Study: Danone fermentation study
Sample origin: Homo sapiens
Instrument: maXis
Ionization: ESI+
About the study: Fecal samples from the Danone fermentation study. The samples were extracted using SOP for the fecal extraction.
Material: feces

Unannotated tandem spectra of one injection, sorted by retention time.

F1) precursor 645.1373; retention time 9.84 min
peak_list = [(563.3759, 85), (505.3366, 100), (496.8308, 50), (467.3103, 51), (447.2934, 83), (438.2909, 51), (389.2520, 97), (380.2454, 72), (305.8757, 77), (267.1761, 74), (247.8289, 60), (175.1323, 65), (157.1207, 53), (117.0897, 95)]

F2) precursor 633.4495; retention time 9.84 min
peak_list = [(631.4927, 100), (447.2929, 46), (319.1869, 53), (244.1654, 39), (233.1733, 95), (215.1515, 47), (195.1491, 47), (175.1324, 92), (166.1270, 33), (137.1056, 47), (117.0903, 94), (108.0842, 94), (99.0786, 41), (81.0296, 46)]

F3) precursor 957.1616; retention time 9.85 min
peak_list = [(957.1665, 54), (911.6359, 47), (853.5814, 65), (796.5509, 44), (795.5427, 62), (738.5032, 47), (737.5030, 100), (679.4598, 93), (621.4204, 89), (563.3780, 59), (505.3371, 83), (447.2905, 55), (117.0902, 46), (87.0416, 44)]

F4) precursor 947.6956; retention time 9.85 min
peak_list = [(795.5475, 59), (737.4980, 66), (679.4609, 59), (621.4150, 59), (563.3776, 59), (505.3383, 49), (302.2081, 53), (273.1870, 73), (244.1658, 67), (215.1444, 57), (175.1323, 100), (157.1210, 50), (117.0902, 63), (87.0425, 64)]

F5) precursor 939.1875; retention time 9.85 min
peak_list = [(715.5421, 21), (291.2191, 22), (262.1952, 25), (233.1747, 71), (204.1525, 21), (175.1305, 100), (159.1361, 27), (157.1231, 21), (117.0897, 74), (115.0749, 32), (108.0842, 25), (101.0937, 52), (99.0806, 24), (87.0416, 60)]

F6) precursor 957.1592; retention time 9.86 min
peak_list = [(957.1646, 89), (911.6293, 51), (853.5859, 46), (796.5490, 47), (795.5474, 73), (737.5009, 69), (679.4609, 100), (621.4171, 87), (563.3755, 68), (505.3372, 61), (447.2950, 63), (157.1223, 48), (117.0889, 49), (87.0420, 49)]

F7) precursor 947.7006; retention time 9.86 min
peak_list = [(795.5457, 61), (737.5023, 85), (679.4609, 63), (621.4203, 82), (563.3740, 59), (505.3365, 59), (302.2081, 67), (273.1863, 71), (244.1662, 63), (233.1743, 64), (175.1316, 90), (117.0899, 100), (99.0787, 52), (87.0425, 67)]

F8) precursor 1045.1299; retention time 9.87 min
peak_list = [(962.6732, 8), (962.1714, 15), (961.6722, 47), (961.5212, 3), (961.4443, 3), (961.1690, 100), (961.0370, 3), (960.6690, 77), (960.1390, 6), (959.6563, 5)]

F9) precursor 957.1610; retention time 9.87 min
peak_list = [(957.1665, 70), (937.1428, 52), (936.6462, 43), (911.6361, 38), (853.5850, 62), (795.5451, 71), (737.5046, 97), (679.4603, 74), (621.4203, 66), (563.3763, 100), (505.3334, 55), (447.2908, 39), (389.2501, 50), (87.0419, 71)]

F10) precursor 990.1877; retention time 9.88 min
peak_list = [(990.1901, 100), (988.6819, 49), (988.1810, 16), (987.7064, 14), (987.1996, 24), (986.7162, 6), (961.1780, 15), (960.6817, 17), (959.6457, 7), (902.0815, 6), (737.4907, 6), (337.1006, 7), (233.1813, 6), (101.0703, 6)]

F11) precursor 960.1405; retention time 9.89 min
peak_list = [(960.1449, 100), (958.1856, 75), (957.6688, 27), (957.1677, 16), (911.6317, 9), (853.5883, 7), (795.5387, 9), (737.5033, 12), (679.4612, 17), (621.4171, 13), (563.3752, 9), (505.3317, 11), (447.2953, 9), (87.0432, 8)]

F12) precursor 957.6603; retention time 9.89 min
peak_list = [(957.6691, 100), (955.7107, 30), (937.1378, 49), (936.6432, 42), (795.5468, 67), (737.4988, 76), (679.4592, 48), (621.4196, 57), (563.3768, 41), (505.3320, 34), (447.2919, 41), (175.1316, 29), (117.0901, 42), (87.0418, 42)]

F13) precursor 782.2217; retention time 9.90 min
peak_list = [(782.2281, 100), (780.5792, 25), (779.5049, 24), (737.5012, 22), (679.4597, 32), (621.4105, 27), (583.8911, 22), (525.8491, 22), (525.3492, 21), (505.3371, 21), (496.8350, 27), (467.3094, 28), (389.2501, 22), (87.0414, 20)]

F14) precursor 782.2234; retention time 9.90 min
peak_list = [(782.2250, 100), (780.5555, 17), (779.5218, 17), (554.3655, 20), (525.3512, 16), (496.3300, 24), (467.3143, 17), (438.2811, 14), (409.2614, 21), (233.1752, 17), (175.1319, 18), (157.1216, 21), (117.0899, 28), (87.0417, 16)]

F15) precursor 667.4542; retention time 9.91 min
peak_list = [(667.4561, 100), (665.4654, 5), (664.4654, 7), (554.3992, 4), (438.2909, 5), (366.1422, 6), (365.1357, 9), (305.2024, 4), (244.1673, 5), (233.1756, 6), (186.1260, 5), (117.0898, 5), (115.0748, 5), (81.0293, 6)]

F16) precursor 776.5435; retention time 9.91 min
peak_list = [(737.5051, 46), (679.4535, 41), (554.3723, 93), (525.3492, 59), (467.3070, 63), (447.2910, 46), (409.2682, 65), (389.2588, 40), (247.8331, 49), (233.1733, 39), (186.1229, 44), (175.1352, 54), (157.1225, 42), (117.0897, 100)]

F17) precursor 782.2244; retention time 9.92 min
peak_list = [(782.2184, 100), (779.5256, 14), (737.4939, 15), (679.4575, 18), (583.3799, 14), (467.8067, 12), (467.3046, 12), (447.2911, 17), (438.2898, 18), (389.2496, 12), (325.2175, 15), (175.1344, 16), (117.0897, 20), (99.0801, 17)]

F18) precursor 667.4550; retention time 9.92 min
peak_list = [(667.4514, 100), (665.4723, 6), (664.4658, 6), (561.3625, 5), (505.3363, 5), (365.1337, 12), (325.1963, 6), (302.2089, 5), (267.1737, 5), (244.1595, 5), (215.1433, 7), (117.0889, 7), (99.0782, 5), (81.0289, 5)]

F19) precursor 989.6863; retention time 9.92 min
peak_list = [(989.6862, 100), (987.7079, 23), (987.6354, 3), (987.2086, 23), (986.6944, 10), (986.1918, 8), (961.1727, 5), (911.6304, 3), (796.5480, 3), (795.5461, 5), (680.4525, 3), (679.4609, 4), (117.0905, 3), (99.0805, 3)]

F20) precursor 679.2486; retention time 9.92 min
peak_list = [(677.5114, 7), (677.4067, 11), (663.4517, 3), (366.1402, 21), (365.1354, 100), (337.1050, 42)]

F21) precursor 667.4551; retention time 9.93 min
peak_list = [(667.4543, 100), (665.7996, 6), (665.4761, 4), (664.4827, 3), (365.1341, 5), (325.2173, 4), (325.2004, 4), (267.1768, 6), (247.8313, 5), (244.1658, 4), (186.1245, 5), (157.1027, 5), (117.0877, 6), (99.0799, 4)]

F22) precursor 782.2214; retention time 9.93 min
peak_list = [(782.2226, 100), (780.5587, 26), (737.4979, 24), (679.4568, 20), (496.3274, 22), (467.3134, 29), (447.2924, 20), (438.2900, 26), (409.2666, 20), (363.9121, 23), (175.1307, 16), (117.0898, 18), (99.0787, 26), (87.0419, 17)]

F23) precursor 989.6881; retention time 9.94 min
peak_list = [(989.6862, 100), (987.7102, 18), (987.2047, 17), (986.6796, 5), (986.1885, 4), (985.7230, 2), (960.6730, 3), (795.5359, 4), (679.4525, 4), (677.4471, 2), (619.3991, 2), (563.3725, 2), (233.1729, 2), (117.0889, 4)]

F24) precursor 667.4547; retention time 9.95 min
peak_list = [(667.4565, 100), (665.8009, 4), (665.4631, 3), (621.4203, 3), (505.3325, 3), (389.2473, 3), (325.2052, 3), (273.1842, 3), (247.8307, 4), (215.1438, 3), (175.1326, 3), (117.0907, 8), (99.0796, 3), (81.0299, 3)]

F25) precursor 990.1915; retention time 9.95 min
peak_list = [(990.1890, 100), (988.6826, 37), (988.2085, 8), (987.7145, 19), (987.2128, 11), (986.7009, 5), (986.2172, 3), (911.6229, 2), (853.5976, 3), (795.5389, 3), (737.4993, 3), (680.4611, 3), (679.4500, 2), (117.0905, 3)]

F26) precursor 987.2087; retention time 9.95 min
peak_list = [(987.2094, 100), (985.2393, 12), (984.7128, 13), (912.6289, 9), (853.6011, 9), (795.5419, 21), (737.4855, 13), (679.4515, 13), (621.4034, 10), (563.3751, 11), (447.2871, 13), (175.1335, 16), (117.0903, 16), (99.0784, 15)]

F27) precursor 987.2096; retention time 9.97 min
peak_list = [(987.2094, 100), (984.7315, 13), (969.6707, 14), (853.5784, 14), (796.5521, 14), (795.5513, 17), (737.4960, 22), (735.4849, 13), (679.4612, 14), (621.4188, 15), (563.3745, 13), (447.2918, 14), (175.1336, 17), (99.0808, 14)]

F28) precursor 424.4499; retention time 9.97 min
peak_list = [(424.4559, 100), (422.1208, 3), (365.1234, 3), (256.2725, 2), (221.1173, 2), (209.1023, 3), (200.1981, 4), (189.1689, 2), (180.9854, 2), (175.1478, 2), (173.1736, 2), (172.1673, 9), (167.9997, 2), (131.0008, 3)]

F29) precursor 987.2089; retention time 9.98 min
peak_list = [(987.2076, 100), (984.7262, 13), (969.6724, 12), (853.5876, 15), (795.5424, 19), (737.5024, 24), (679.4601, 24), (621.4163, 16), (563.3762, 19), (505.3351, 14), (447.2895, 16), (233.1722, 11), (175.1323, 14), (117.0897, 14)]

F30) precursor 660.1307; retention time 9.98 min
peak_list = [(658.4451, 30), (658.1086, 26), (657.7748, 100), (657.4391, 84), (621.4175, 25), (563.3755, 21), (447.2971, 28), (438.2921, 31), (380.2445, 24), (305.8714, 24), (233.1721, 22), (186.1216, 34), (175.1313, 28), (117.0902, 50)]

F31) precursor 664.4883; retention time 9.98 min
peak_list = [(621.4174, 79), (563.3740, 77), (505.3311, 75), (447.2891, 63), (438.2916, 55), (389.2534, 60), (331.2217, 56), (325.2143, 58), (267.1779, 51), (233.1723, 62), (186.1242, 96), (117.0877, 100), (99.0790, 75), (81.0306, 80)]

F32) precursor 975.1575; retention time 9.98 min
peak_list = [(975.1702, 100), (973.1944, 14), (972.6853, 28), (972.1958, 14), (952.1531, 12), (951.6585, 10), (795.5504, 8), (737.4953, 9), (679.4561, 9), (505.3331, 12), (447.2909, 9), (233.1767, 8), (175.1327, 9), (117.0895, 15)]

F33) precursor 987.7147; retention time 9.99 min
peak_list = [(987.7136, 100), (985.2300, 15), (984.7389, 8), (911.6360, 8), (853.5875, 13), (795.5490, 13), (737.4985, 14), (679.4616, 14), (621.4233, 12), (563.3784, 10), (505.3376, 9), (447.2961, 8), (233.1758, 9), (117.0893, 13)]

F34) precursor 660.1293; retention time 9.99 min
peak_list = [(658.1083, 88), (657.7710, 100), (657.4411, 96), (505.3371, 44), (447.2944, 35), (438.2870, 41), (409.2707, 37), (273.1869, 42), (267.1764, 46), (247.8314, 75), (215.1460, 30), (186.1227, 30), (157.1214, 38), (117.0904, 32)]

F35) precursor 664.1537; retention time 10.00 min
peak_list = [(621.4164, 100), (563.3770, 71), (505.3402, 65), (496.3294, 87), (447.2919, 95), (438.2878, 68), (409.2695, 85), (389.2516, 80), (313.2002, 64), (267.1773, 73), (247.8297, 67), (175.1326, 88), (117.0907, 86), (99.0795, 77)]

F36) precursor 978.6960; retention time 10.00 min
peak_list = [(976.6635, 11), (976.1702, 25), (975.6702, 50), (975.1672, 100), (974.6638, 66), (911.6205, 12), (795.5437, 11), (737.5095, 9), (679.4647, 11), (389.2703, 9), (273.1847, 13), (186.1241, 11), (175.1310, 13), (117.0920, 18)]

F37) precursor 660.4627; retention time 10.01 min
peak_list = [(658.1070, 82), (657.7750, 91), (657.4420, 100), (563.3737, 43), (447.2937, 52), (438.2857, 45), (409.2682, 44), (267.1779, 62), (247.8306, 68), (186.1232, 47), (175.1327, 42), (157.1218, 41), (117.0894, 90), (99.0791, 49)]

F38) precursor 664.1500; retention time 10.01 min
peak_list = [(621.4183, 60), (563.3744, 59), (505.3328, 77), (447.2920, 100), (438.2875, 59), (409.2691, 75), (389.2509, 50), (325.2230, 60), (305.8720, 66), (267.1749, 58), (247.8324, 54), (175.1328, 54), (117.0889, 80), (99.0790, 53)]

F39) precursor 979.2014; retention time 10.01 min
peak_list = [(976.6618, 19), (976.1754, 35), (975.6747, 69), (975.1672, 100), (974.6646, 50), (853.5856, 20), (737.4954, 20), (679.4681, 25), (621.4186, 18), (233.1733, 23), (175.1317, 36), (159.1372, 17), (117.0898, 36), (99.0801, 36)]

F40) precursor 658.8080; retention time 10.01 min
peak_list = [(563.3736, 60), (525.3526, 76), (505.3339, 68), (496.3313, 86), (467.3086, 71), (447.2955, 95), (409.2682, 94), (389.2487, 60), (331.2317, 55), (267.1782, 70), (247.8309, 62), (215.1463, 78), (117.0901, 100), (81.0289, 75)]

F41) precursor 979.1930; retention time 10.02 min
peak_list = [(976.1683, 40), (975.6736, 67), (975.1647, 100), (974.6651, 62), (737.5103, 36), (679.4589, 27), (621.4166, 32), (331.2278, 23), (302.2083, 28), (215.1464, 24), (186.1233, 23), (175.1314, 26), (117.0895, 51), (87.0429, 25)]

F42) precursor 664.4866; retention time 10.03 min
peak_list = [(621.4169, 68), (563.3752, 81), (505.3342, 70), (496.3287, 57), (467.3079, 57), (447.2892, 99), (409.2691, 64), (389.2531, 71), (380.2474, 55), (325.2157, 58), (267.1777, 80), (247.8302, 100), (186.1236, 72), (117.0898, 98)]

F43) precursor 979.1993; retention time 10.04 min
peak_list = [(976.1691, 48), (975.6652, 75), (975.1615, 95), (974.6513, 54), (679.4623, 46), (302.2076, 46), (273.1865, 100), (244.1669, 60), (233.1751, 61), (175.1308, 74), (157.1211, 51), (117.0894, 81), (101.0954, 52), (87.0422, 75)]

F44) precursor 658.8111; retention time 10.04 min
peak_list = [(505.3370, 88), (496.3293, 62), (467.3095, 45), (447.2923, 100), (438.2887, 56), (389.2458, 51), (380.2454, 55), (273.1824, 59), (248.1638, 55), (247.8291, 54), (215.1412, 46), (175.1323, 73), (117.0903, 94), (99.0802, 59)]

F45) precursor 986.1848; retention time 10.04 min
peak_list = [(986.1854, 66), (911.6307, 33), (853.5897, 50), (795.5469, 56), (737.5003, 57), (679.4605, 100), (621.4181, 53), (563.3809, 46), (505.3363, 34), (447.2937, 42), (175.1303, 30), (117.0895, 47), (99.0794, 41), (87.0429, 33)]

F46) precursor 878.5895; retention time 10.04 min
peak_list = [(878.5969, 100), (876.6166, 27), (876.1193, 20), (875.6124, 6), (875.1099, 5), (874.6086, 9), (874.1160, 9), (856.0868, 10), (855.5979, 6), (680.4656, 5), (441.6617, 5), (337.1073, 6), (233.1730, 5), (99.0789, 8)]

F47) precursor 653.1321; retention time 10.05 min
peak_list = [(563.3760, 3), (338.1069, 24), (337.1039, 100), (291.2164, 4), (215.1483, 5), (186.1236, 3), (175.1339, 7), (166.1260, 4), (117.0893, 14), (108.0839, 5), (101.0949, 3), (99.0774, 6)]

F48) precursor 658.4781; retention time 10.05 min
peak_list = [(505.3310, 40), (496.3309, 42), (467.8111, 42), (467.3126, 57), (447.2944, 71), (438.2890, 65), (409.2674, 62), (389.2520, 53), (273.1795, 40), (267.1747, 49), (247.8304, 54), (186.1236, 51), (175.1305, 43), (117.0898, 100)]

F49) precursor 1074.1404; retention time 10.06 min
peak_list = [(1069.6885, 5), (992.1865, 7), (991.7025, 14), (991.1959, 37), (990.6917, 74), (990.1917, 100), (990.0459, 4), (989.8494, 3), (989.6846, 99), (989.5386, 4), (989.1644, 22), (988.6733, 10), (975.5207, 3), (950.8774, 3)]

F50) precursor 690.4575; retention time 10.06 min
peak_list = [(690.4633, 29), (687.7885, 10), (687.5336, 18), (687.4932, 19), (687.4354, 36), (687.1416, 11), (687.1078, 11), (686.7958, 23), (668.7940, 14), (668.4551, 38), (668.1177, 29), (667.7870, 84), (667.4537, 100), (186.1258, 10)]

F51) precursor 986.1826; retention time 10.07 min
peak_list = [(986.1843, 100), (911.6399, 33), (853.5887, 67), (795.5474, 54), (737.5013, 57), (679.4610, 47), (621.4172, 50), (563.3779, 43), (505.3384, 41), (447.2923, 38), (389.2495, 42), (175.1329, 40), (117.0892, 54), (87.0420, 54)]

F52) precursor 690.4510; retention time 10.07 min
peak_list = [(688.5259, 12), (688.4487, 11), (687.7954, 17), (687.5649, 11), (687.4772, 28), (687.1402, 34), (686.7994, 18), (668.4505, 35), (668.1235, 71), (667.7892, 100), (667.4545, 67), (667.1000, 20), (643.4423, 13), (403.2417, 10)]

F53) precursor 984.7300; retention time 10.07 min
peak_list = [(966.1594, 34), (911.6202, 49), (853.5828, 62), (796.5482, 41), (795.5408, 52), (737.5040, 73), (680.4607, 34), (679.4592, 100), (621.4184, 77), (563.3749, 52), (505.3363, 67), (447.2939, 46), (99.0784, 35), (87.0424, 50)]

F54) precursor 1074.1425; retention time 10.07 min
peak_list = [(992.1979, 5), (991.6945, 6), (991.1910, 35), (990.6931, 60), (990.1924, 95), (990.0154, 3), (989.6830, 100), (989.1684, 18), (988.6626, 17), (988.4520, 4), (988.1732, 4), (456.3286, 3)]

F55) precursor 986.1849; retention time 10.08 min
peak_list = [(986.1802, 100), (969.6689, 29), (853.5881, 56), (795.5391, 58), (738.5029, 25), (737.5015, 63), (679.4613, 65), (621.4191, 62), (563.3746, 43), (505.3324, 38), (447.2903, 46), (175.1323, 31), (117.0892, 33), (87.0430, 41)]

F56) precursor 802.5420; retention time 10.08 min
peak_list = [(802.5347, 100), (800.8801, 29), (800.5515, 52), (799.6255, 16), (799.5366, 14), (799.2480, 12), (798.5877, 11), (784.2017, 33), (783.8728, 37), (783.5621, 13), (767.6491, 10), (759.5264, 10), (443.2708, 18), (87.0431, 12)]

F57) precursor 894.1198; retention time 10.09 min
peak_list = [(894.1172, 100), (892.1462, 15), (891.6418, 36), (891.5913, 10), (891.1344, 27), (842.5745, 15), (841.9139, 12), (841.5995, 10), (815.5596, 15), (667.4608, 12), (371.2409, 10), (338.1092, 10), (101.0694, 16), (99.0787, 13)]

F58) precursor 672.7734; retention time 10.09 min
peak_list = [(672.7738, 57), (670.9408, 33), (670.4431, 37), (670.3795, 14), (669.9355, 31), (669.5620, 17), (669.4300, 49), (669.1315, 100), (668.7927, 43), (337.0996, 13), (135.0994, 9), (117.0887, 9), (83.0860, 10), (81.0312, 16)]

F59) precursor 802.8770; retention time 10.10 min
peak_list = [(802.8792, 100), (801.2206, 29), (800.8910, 49), (800.5493, 47), (799.5994, 26), (784.5275, 27), (784.2101, 19), (783.8703, 29), (783.5437, 26), (667.7954, 12), (524.3375, 10), (215.1495, 11), (143.0823, 11), (87.0411, 11)]

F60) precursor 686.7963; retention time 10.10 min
peak_list = [(686.7938, 86), (684.5342, 12), (684.4557, 18), (683.5650, 11), (683.5208, 20), (679.4635, 14), (668.4649, 14), (668.1299, 31), (667.7931, 71), (667.4573, 100), (400.2589, 10), (186.1246, 13), (175.1351, 10), (99.0762, 18)]
